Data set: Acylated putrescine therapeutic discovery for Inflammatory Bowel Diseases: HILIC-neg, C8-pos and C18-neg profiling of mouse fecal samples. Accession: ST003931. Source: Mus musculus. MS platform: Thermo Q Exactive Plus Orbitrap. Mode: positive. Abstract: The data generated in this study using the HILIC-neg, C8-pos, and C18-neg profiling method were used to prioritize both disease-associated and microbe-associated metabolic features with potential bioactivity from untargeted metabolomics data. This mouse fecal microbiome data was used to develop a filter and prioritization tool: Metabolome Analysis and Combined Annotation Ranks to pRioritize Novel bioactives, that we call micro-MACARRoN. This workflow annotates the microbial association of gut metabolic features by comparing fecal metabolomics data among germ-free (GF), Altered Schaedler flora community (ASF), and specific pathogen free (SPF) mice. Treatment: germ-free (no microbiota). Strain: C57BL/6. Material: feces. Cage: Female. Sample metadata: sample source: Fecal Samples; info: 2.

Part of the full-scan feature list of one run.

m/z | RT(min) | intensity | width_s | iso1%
857.297 | 8.58 | 2.9e5 | 8 | -
676.531 | 8.58 | 2.9e5 | 3 | 47
616.502 | 8.58 | 2.5e5 | 4 | 21
586.518 | 8.58 | 2.5e5 | 6 | -
683.505 | 8.58 | 2.4e5 | 3 | 108
588.695 | 8.58 | 9.9e5 | 9 | -
681.486 | 8.58 | 3.2e5 | 3 | 47
779.250 | 8.59 | 8.2e5 | 7 | -
635.975 | 8.60 | 4.4e5 | 7 | -
746.569 | 8.60 | 1.0e6 | 5 | 46
673.000 | 8.61 | 3.5e5 | 6 | -
537.535 | 8.61 | 8.1e5 | 4 | 37
625.469 | 8.61 | 4.3e5 | 9 | -
625.219 | 8.62 | 5.9e5 | 9 | 45
577.519 | 8.62 | 4.5e5 | 5 | -
832.584 | 8.62 | 3.4e5 | 5 | -
827.279 | 8.62 | 2.7e5 | 8 | 128
854.575 | 8.63 | 3.8e5 | 4 | 50
624.968 | 8.63 | 3.7e5 | 8 | -
672.498 | 8.63 | 2.3e5 | 7 | -
613.962 | 8.64 | 4.3e5 | 7 | -
813.272 | 8.64 | 3.3e5 | 9 | -
661.492 | 8.64 | 2.7e5 | 7 | -
614.714 | 8.64 | 2.3e5 | 5 | -
672.749 | 8.64 | 3.7e5 | 7 | 48
603.707 | 8.65 | 3.3e5 | 9 | -
812.604 | 8.65 | 3.3e5 | 6 | 137
279.232 | 8.65 | 5.3e5 | 11 | 28
661.742 | 8.65 | 4.4e5 | 8 | 50
754.634 | 8.65 | 3.4e5 | 4 | 60
409.383 | 8.66 | 7.0e5 | 6 | 36
614.463 | 8.66 | 4.9e5 | 8 | -
661.993 | 8.66 | 3.9e5 | 6 | -
578.516 | 8.66 | 3.7e5 | 5 | 35
650.987 | 8.66 | 3.7e5 | 7 | -
748.527 | 8.66 | 3.5e5 | 4 | -
625.423 | 8.66 | 3.2e5 | 6 | 49
861.637 | 8.66 | 2.8e5 | 7 | -
797.928 | 8.66 | 5.7e5 | 8 | 142
798.932 | 8.66 | 2.8e5 | 8 | -
614.212 | 8.67 | 5.6e5 | 9 | -
742.538 | 8.67 | 9.4e5 | 5 | -
561.487 | 8.67 | 3.8e5 | 3 | -
504.441 | 8.68 | 4.2e5 | 5 | -
718.574 | 8.68 | 4.0e5 | 5 | 34
602.955 | 8.69 | 6.1e5 | 7 | 92
798.597 | 8.69 | 5.6e5 | 9 | -
743.542 | 8.69 | 4.2e5 | 5 | 30
874.554 | 8.69 | 3.5e5 | 5 | -
824.538 | 8.69 | 2.3e5 | 4 | 43
766.536 | 8.69 | 5.7e5 | 5 | 48
812.625 | 8.70 | 7.0e5 | 3 | -
650.736 | 8.70 | 4.9e5 | 8 | 40
830.567 | 8.70 | 3.0e5 | 5 | 59
687.259 | 8.70 | 2.2e5 | 8 | -
790.640 | 8.70 | 8.6e5 | 4 | 53
650.485 | 8.70 | 3.6e5 | 7 | -
813.628 | 8.71 | 3.6e5 | 3 | 27
639.980 | 8.71 | 3.5e5 | 9 | -
603.206 | 8.71 | 8.5e5 | 9 | -
846.960 | 8.71 | 2.5e5 | 9 | -
707.558 | 8.72 | 2.4e5 | 3 | -
676.003 | 8.73 | 2.2e5 | 6 | -
599.407 | 8.74 | 6.1e5 | 6 | 52
523.472 | 8.74 | 3.4e5 | 5 | -
558.488 | 8.74 | 2.6e5 | 4 | 47
628.472 | 8.74 | 3.4e5 | 8 | 94
564.535 | 8.75 | 4.8e5 | 4 | -
384.371 | 8.75 | 4.5e5 | 6 | 14
628.723 | 8.75 | 4.5e5 | 7 | -
639.730 | 8.75 | 4.4e5 | 9 | -
731.606 | 8.75 | 9.6e5 | 4 | 50
563.465 | 8.75 | 8.5e5 | 6 | 43
558.509 | 8.75 | 7.3e5 | 5 | 36
554.441 | 8.75 | 4.9e5 | 4 | -
676.253 | 8.75 | 3.0e5 | 6 | -
676.504 | 8.75 | 2.9e5 | 6 | -
790.575 | 8.76 | 3.9e5 | 4 | 55
832.286 | 8.76 | 3.0e5 | 7 | 78
551.425 | 8.77 | 5.7e5 | 5 | -
817.945 | 8.77 | 3.6e5 | 9 | -
665.498 | 8.77 | 3.0e5 | 8 | -
629.453 | 8.77 | 2.4e5 | 5 | 47
748.528 | 8.77 | 8.7e5 | 4 | 46
617.967 | 8.78 | 4.8e5 | 7 | -
817.276 | 8.78 | 3.1e5 | 10 | -
797.588 | 8.78 | 3.0e5 | 4 | -
637.459 | 8.78 | 3.0e5 | 4 | 51
617.716 | 8.78 | 6.0e5 | 8 | 55
682.540 | 8.78 | 2.5e5 | 5 | -
796.585 | 8.79 | 6.5e5 | 4 | -
665.247 | 8.79 | 3.1e5 | 8 | 59
653.989 | 8.79 | 2.3e5 | 7 | 43
603.535 | 8.80 | 3.3e5 | 4 | 40
817.611 | 8.80 | 4.5e5 | 8 | -
528.499 | 8.80 | 2.5e5 | 11 | 37
880.590 | 8.81 | 3.6e5 | 4 | 59
511.472 | 8.81 | 2.8e5 | 9 | -
934.682 | 8.81 | 2.4e5 | 4 | 59
617.466 | 8.81 | 4.8e5 | 8 | 29
281.247 | 8.81 | 2.4e5 | 5 | -
601.477 | 8.82 | 3.0e5 | 3 | 35
664.996 | 8.82 | 2.2e5 | 7 | -
665.532 | 8.82 | 1.1e6 | 4 | 42
850.555 | 8.82 | 4.6e5 | 3 | 42
596.523 | 8.82 | 3.8e5 | 3 | 46
559.470 | 8.82 | 3.5e5 | 3 | 45
537.488 | 8.82 | 3.0e5 | 7 | 41
818.279 | 8.82 | 2.4e5 | 9 | -
654.240 | 8.82 | 4.1e5 | 7 | 53
764.556 | 8.82 | 3.2e5 | 3 | 42
654.490 | 8.82 | 2.9e5 | 7 | -
263.237 | 8.83 | 2.2e5 | 8 | -
788.552 | 8.83 | 5.8e5 | 5 | 49
904.591 | 8.84 | 9.7e5 | 5 | 52
663.495 | 8.84 | 6.3e5 | 5 | 47
660.577 | 8.84 | 6.0e5 | 6 | -
642.982 | 8.84 | 2.8e5 | 5 | -
625.539 | 8.84 | 2.6e5 | 4 | 50
690.764 | 8.84 | 2.3e5 | 2 | 76
718.538 | 8.84 | 7.7e5 | 4 | 51
627.534 | 8.84 | 6.7e5 | 4 | 37
700.528 | 8.84 | 6.4e5 | 4 | 45
746.510 | 8.84 | 5.5e5 | 3 | 47
658.540 | 8.85 | 1.3e6 | 3 | 53
744.589 | 8.85 | 1.2e6 | 4 | 49
909.545 | 8.85 | 3.2e5 | 4 | -
887.564 | 8.85 | 3.0e5 | 5 | -
643.232 | 8.86 | 4.0e5 | 5 | 49
683.502 | 8.86 | 8.2e5 | 6 | 50
707.482 | 8.86 | 3.8e5 | 4 | -
643.484 | 8.86 | 3.3e5 | 5 | -
837.293 | 8.86 | 3.0e5 | 7 | -
661.580 | 8.86 | 2.7e5 | 6 | 26
692.404 | 8.86 | 2.5e5 | 4 | 79
567.554 | 8.86 | 2.5e5 | 3 | -
789.547 | 8.86 | 2.4e5 | 2 | -
679.551 | 8.86 | 7.1e5 | 5 | 36
677.548 | 8.86 | 3.2e5 | 4 | -
727.539 | 8.86 | 2.7e5 | 3 | -
632.728 | 8.86 | 2.7e5 | 2 | -
693.564 | 8.86 | 2.6e5 | 4 | 32
679.755 | 8.87 | 3.4e5 | 6 | 76
668.751 | 8.87 | 3.0e5 | 6 | 55
697.517 | 8.87 | 2.6e5 | 5 | 50
650.563 | 8.87 | 2.6e5 | 5 | -
701.769 | 8.87 | 2.3e5 | 3 | -
656.473 | 8.88 | 8.4e5 | 5 | 31
338.276 | 8.88 | 6.3e5 | 4 | 12
632.227 | 8.88 | 6.3e5 | 7 | -
692.562 | 8.88 | 5.7e5 | 4 | -
566.551 | 8.88 | 5.1e5 | 4 | -
701.465 | 8.88 | 2.4e5 | 4 | -
682.505 | 8.88 | 2.3e5 | 5 | -
1024.815 | 8.88 | 2.2e5 | 6 | -
642.504 | 8.88 | 7.8e5 | 5 | 13
809.604 | 8.88 | 4.5e5 | 4 | -
631.976 | 8.88 | 4.3e5 | 7 | 36
774.542 | 8.88 | 3.8e5 | 4 | 43
812.606 | 8.88 | 3.8e5 | 6 | -
836.957 | 8.88 | 3.4e5 | 6 | -
771.586 | 8.88 | 2.7e5 | 3 | -
549.487 | 8.89 | 3.1e5 | 5 | -
591.440 | 8.89 | 2.5e5 | 7 | -
669.002 | 8.90 | 2.4e5 | 4 | -
632.479 | 8.90 | 4.9e5 | 5 | -
842.672 | 8.91 | 9.0e5 | 3 | 46
772.629 | 8.91 | 4.2e5 | 3 | 44
366.139 | 8.91 | 4.1e5 | 7 | 16
423.399 | 8.91 | 3.5e5 | 5 | 36
668.499 | 8.91 | 2.2e5 | 4 | -
864.654 | 8.92 | 6.7e5 | 4 | 67
748.585 | 8.92 | 4.1e5 | 4 | 48
798.601 | 8.92 | 3.6e5 | 5 | 45
705.412 | 8.93 | 2.4e5 | 4 | 79
792.554 | 8.94 | 4.3e5 | 3 | 53
792.590 | 8.95 | 9.6e5 | 4 | 50
751.547 | 8.95 | 9.3e5 | 4 | -
613.423 | 8.95 | 9.1e5 | 4 | 42
622.540 | 8.95 | 3.9e5 | 4 | 43
856.583 | 8.95 | 2.3e5 | 3 | 46
627.497 | 8.95 | 3.3e5 | 4 | 46
772.525 | 8.95 | 2.6e5 | 4 | 51
577.481 | 8.95 | 2.2e5 | 5 | -
385.383 | 8.96 | 3.7e5 | 6 | 27
646.737 | 8.96 | 3.7e5 | 6 | -
360.324 | 8.97 | 6.5e5 | 9 | -
409.312 | 8.97 | 3.2e5 | 15 | -
795.612 | 8.97 | 3.2e5 | 8 | 29
381.298 | 8.97 | 2.7e5 | 10 | 29
523.509 | 8.97 | 3.1e5 | 5 | 44
752.553 | 8.98 | 3.3e5 | 5 | 35
540.535 | 8.98 | 6.3e5 | 4 | 41
794.608 | 8.98 | 5.9e5 | 7 | -
769.593 | 8.98 | 4.7e5 | 3 | -
545.491 | 8.98 | 2.2e5 | 4 | 54
647.239 | 8.98 | 2.2e5 | 7 | -
726.543 | 8.98 | 6.5e5 | 6 | 40
876.571 | 8.98 | 5.0e5 | 3 | 46
449.154 | 8.98 | 3.8e5 | 7 | -
766.536 | 8.98 | 3.8e5 | 4 | 43
657.744 | 8.98 | 3.5e5 | 6 | -
646.988 | 8.98 | 3.1e5 | 8 | -
563.504 | 8.98 | 3.1e5 | 3 | -
306.277 | 8.99 | 4.9e5 | 8 | 18
770.606 | 8.99 | 4.8e5 | 5 | 48
718.574 | 8.99 | 8.8e5 | 4 | 47
720.590 | 9.00 | 8.2e5 | 4 | 39
278.245 | 9.00 | 2.2e5 | 9 | -
646.487 | 9.01 | 2.7e5 | 7 | -
568.567 | 9.01 | 2.6e5 | 4 | 43
790.535 | 9.02 | 5.0e5 | 3 | 51
660.555 | 9.03 | 3.2e5 | 3 | 46
683.483 | 9.04 | 3.1e5 | 3 | -
814.558 | 9.04 | 2.3e5 | 4 | 44
654.547 | 9.04 | 9.7e5 | 4 | 48
593.514 | 9.04 | 8.8e5 | 4 | 42
659.503 | 9.04 | 8.0e5 | 4 | 38
668.562 | 9.04 | 3.9e5 | 4 | 43
950.539 | 9.04 | 2.8e5 | 4 | -
653.548 | 9.04 | 2.5e5 | 4 | -
566.551 | 9.05 | 3.8e5 | 3 | 41
677.467 | 9.05 | 2.3e5 | 3 | -
651.567 | 9.05 | 5.4e5 | 4 | 56
661.247 | 9.05 | 3.2e5 | 6 | -
774.601 | 9.06 | 9.4e5 | 5 | 51
614.553 | 9.06 | 3.4e5 | 4 | -
672.253 | 9.06 | 2.4e5 | 5 | -
983.875 | 9.06 | 1.1e6 | 3 | 67
1000.816 | 9.06 | 2.5e5 | 5 | -
366.139 | 9.07 | 2.6e5 | 5 | 19
699.413 | 9.08 | 2.2e5 | 3 | 103
565.567 | 9.10 | 1.1e6 | 4 | 39
836.615 | 9.10 | 4.5e5 | 7 | -
684.555 | 9.10 | 2.3e5 | 4 | 40
399.398 | 9.12 | 6.4e5 | 5 | 31
828.520 | 9.12 | 5.3e5 | 3 | 53
553.459 | 9.12 | 4.5e5 | 3 | 39
724.524 | 9.13 | 5.0e5 | 4 | 51
475.414 | 9.13 | 3.1e5 | 3 | 41
784.583 | 9.13 | 3.0e5 | 4 | 53
598.540 | 9.13 | 2.6e5 | 4 | 46
766.572 | 9.13 | 2.2e5 | 4 | 60
676.009 | 9.14 | 2.3e5 | 3 | -
770.568 | 9.15 | 9.6e5 | 3 | 43
656.618 | 9.15 | 5.6e5 | 3 | -
665.510 | 9.15 | 5.2e5 | 4 | 40
794.605 | 9.15 | 2.9e5 | 5 | 69
579.534 | 9.15 | 2.4e5 | 5 | -
660.556 | 9.15 | 7.9e5 | 4 | 49
650.572 | 9.16 | 1.3e6 | 5 | 45
657.485 | 9.16 | 1.2e6 | 6 | 45
752.559 | 9.16 | 9.2e5 | 3 | 49
791.562 | 9.16 | 7.4e5 | 5 | -
677.582 | 9.16 | 5.3e5 | 4 | 49
685.518 | 9.16 | 5.2e5 | 7 | 55
338.277 | 9.16 | 3.5e5 | 3 | -
679.564 | 9.16 | 2.2e5 | 4 | -
657.621 | 9.17 | 2.7e5 | 4 | -
694.579 | 9.17 | 3.1e5 | 5 | -
681.562 | 9.18 | 3.6e5 | 5 | -
340.292 | 9.18 | 3.6e5 | 4 | -
327.078 | 9.18 | 3.2e5 | 3 | 25
754.572 | 9.18 | 2.9e5 | 3 | 43
675.758 | 9.18 | 2.7e5 | 4 | 44
946.739 | 9.18 | 2.4e5 | 3 | -
1048.772 | 9.18 | 3.7e5 | 4 | 76
736.543 | 9.18 | 3.5e5 | 4 | 74
607.389 | 9.18 | 3.3e5 | 4 | -
674.439 | 9.19 | 4.9e5 | 4 | 46
682.634 | 9.19 | 4.0e5 | 6 | -
569.515 | 9.19 | 3.3e5 | 4 | -
1000.788 | 9.19 | 2.2e5 | 4 | 68
776.559 | 9.20 | 5.2e5 | 4 | 46
800.617 | 9.20 | 3.5e5 | 4 | 48
701.408 | 9.20 | 3.3e5 | 6 | -
674.941 | 9.20 | 3.2e5 | 4 | 69
695.597 | 9.20 | 2.8e5 | 2 | 34
713.608 | 9.20 | 2.6e5 | 4 | 51
759.637 | 9.20 | 3.9e5 | 4 | 47
730.635 | 9.20 | 2.6e5 | 3 | -
650.644 | 9.20 | 2.3e5 | 4 | -
600.556 | 9.21 | 3.1e5 | 6 | 43
735.590 | 9.21 | 2.5e5 | 4 | -
683.637 | 9.21 | 2.3e5 | 4 | -
607.470 | 9.22 | 2.6e5 | 5 | -
668.655 | 9.24 | 3.4e5 | 4 | 45
674.514 | 9.25 | 4.7e5 | 4 | 44
688.608 | 9.26 | 8.9e5 | 4 | 38
802.677 | 9.26 | 8.5e5 | 4 | 44
624.556 | 9.26 | 6.9e5 | 4 | -
770.606 | 9.26 | 4.2e5 | 5 | 55
506.530 | 9.26 | 2.7e5 | 5 | 36
629.512 | 9.26 | 5.8e5 | 4 | 44
653.571 | 9.26 | 2.9e5 | 4 | 46
791.625 | 9.26 | 2.9e5 | 4 | -
824.658 | 9.27 | 1.2e6 | 3 | 52
794.605 | 9.27 | 6.1e5 | 4 | 46
768.552 | 9.27 | 3.4e5 | 4 | 58
625.560 | 9.27 | 2.9e5 | 4 | -
774.541 | 9.28 | 4.3e5 | 4 | 45
353.266 | 9.28 | 4.2e5 | 77 | -
772.621 | 9.28 | 3.3e5 | 5 | 51
381.298 | 9.28 | 2.6e5 | 8 | 32
366.140 | 9.28 | 2.4e5 | 5 | 21
663.575 | 9.28 | 2.8e5 | 6 | 25
761.607 | 9.29 | 3.9e5 | 3 | -
706.421 | 9.29 | 2.7e5 | 4 | 79
838.632 | 9.30 | 7.4e5 | 4 | 54
667.527 | 9.30 | 5.3e5 | 5 | 41
796.618 | 9.30 | 2.5e5 | 4 | 50
796.584 | 9.31 | 2.3e5 | 4 | 52
951.933 | 9.31 | 2.3e5 | 6 | -
662.572 | 9.31 | 5.6e5 | 7 | -
951.265 | 9.31 | 3.9e5 | 5 | 27
678.601 | 9.32 | 2.8e5 | 4 | 49
817.613 | 9.33 | 5.0e5 | 4 | 63
656.618 | 9.33 | 5.5e5 | 4 | 40
661.518 | 9.33 | 3.1e5 | 4 | 40
950.930 | 9.33 | 2.5e5 | 4 | -
626.572 | 9.34 | 8.6e5 | 4 | -
951.599 | 9.34 | 3.1e5 | 5 | -
1028.722 | 9.34 | 2.3e5 | 3 | -
1006.740 | 9.35 | 4.7e5 | 3 | 69
339.289 | 9.35 | 1.3e6 | 4 | 25
633.485 | 9.35 | 8.8e5 | 5 | 40
595.530 | 9.35 | 7.5e5 | 3 | 45
627.575 | 9.35 | 4.0e5 | 4 | 20
653.583 | 9.35 | 2.4e5 | 3 | -
814.632 | 9.35 | 7.1e5 | 7 | 54
656.563 | 9.35 | 5.3e5 | 3 | 38
314.277 | 9.35 | 4.1e5 | 5 | -
856.676 | 9.35 | 2.6e5 | 3 | 29
497.377 | 9.35 | 2.3e5 | 135 | -
670.635 | 9.37 | 3.2e5 | 3 | 48
822.642 | 9.37 | 2.2e5 | 4 | -
428.425 | 9.37 | 4.7e5 | 5 | -
618.544 | 9.37 | 4.1e5 | 3 | 47
411.399 | 9.37 | 3.6e5 | 4 | 29
650.572 | 9.37 | 2.6e5 | 4 | 52
545.509 | 9.38 | 6.9e5 | 3 | 44
623.501 | 9.38 | 3.8e5 | 3 | 44
585.501 | 9.38 | 7.4e5 | 4 | 42
682.635 | 9.38 | 4.7e5 | 5 | 45
598.559 | 9.38 | 4.5e5 | 4 | 43
612.433 | 9.38 | 2.4e5 | 14 | -
652.551 | 9.39 | 4.8e5 | 4 | 45
582.552 | 9.39 | 2.4e5 | 4 | -
594.544 | 9.39 | 2.3e5 | 3 | 46
683.598 | 9.39 | 3.7e5 | 6 | 57
599.501 | 9.39 | 2.6e5 | 4 | 47
811.669 | 9.40 | 4.2e5 | 5 | 45
635.543 | 9.40 | 2.3e5 | 4 | -
858.704 | 9.41 | 2.7e5 | 4 | 52
568.567 | 9.42 | 4.1e5 | 5 | 39
579.532 | 9.42 | 2.7e5 | 11 | -
601.518 | 9.42 | 2.6e5 | 4 | -
605.512 | 9.42 | 2.2e5 | 5 | -
634.541 | 9.42 | 3.6e5 | 1 | -
844.687 | 9.44 | 2.7e5 | 4 | 53
545.508 | 9.46 | 8.2e5 | 4 | 44
687.534 | 9.46 | 3.4e5 | 5 | 52
659.501 | 9.47 | 9.6e5 | 5 | 44
652.587 | 9.47 | 9.3e5 | 4 | 42
816.692 | 9.47 | 6.5e5 | 4 | 50
621.545 | 9.47 | 5.4e5 | 4 | 34
838.673 | 9.47 | 5.1e5 | 4 | 48
682.579 | 9.48 | 4.4e5 | 4 | 32
679.598 | 9.48 | 2.4e5 | 3 | 49
662.572 | 9.48 | 1.2e6 | 4 | 47
667.527 | 9.48 | 1.1e6 | 4 | 45
594.582 | 9.48 | 6.5e5 | 4 | 44
337.273 | 9.48 | 3.3e5 | 4 | 23
634.540 | 9.48 | 2.8e5 | 1 | -
341.305 | 9.49 | 5.4e5 | 4 | -
640.622 | 9.50 | 7.6e5 | 3 | 45
642.585 | 9.51 | 5.2e5 | 8 | 55
662.606 | 9.51 | 4.0e5 | 4 | 45
678.567 | 9.52 | 3.4e5 | 4 | 50
593.598 | 9.52 | 4.0e5 | 4 | 35
279.232 | 9.52 | 3.4e5 | 8 | 19
683.599 | 9.53 | 2.9e5 | 4 | -
670.635 | 9.54 | 4.2e5 | 3 | 44
692.616 | 9.54 | 2.8e5 | 3 | 49
730.575 | 9.55 | 1.2e6 | 4 | 45
631.528 | 9.55 | 2.6e5 | 4 | 39
628.552 | 9.56 | 5.0e5 | 6 | 61
626.572 | 9.56 | 2.7e5 | 4 | 44
688.622 | 9.56 | 2.6e5 | 3 | 41
666.639 | 9.56 | 4.0e5 | 4 | 48
684.650 | 9.57 | 5.2e5 | 4 | 53
780.591 | 9.57 | 2.4e5 | 3 | 51
852.650 | 9.58 | 2.6e5 | 4 | 66
679.431 | 9.58 | 2.5e5 | 5 | 53
636.556 | 9.59 | 2.8e5 | 2 | 50
634.540 | 9.59 | 2.4e5 | 4 | -
628.587 | 9.60 | 6.6e5 | 5 | -
682.634 | 9.61 | 3.3e5 | 4 | 63
636.504 | 9.61 | 2.5e5 | 6 | -
597.545 | 9.62 | 3.2e5 | 5 | 38
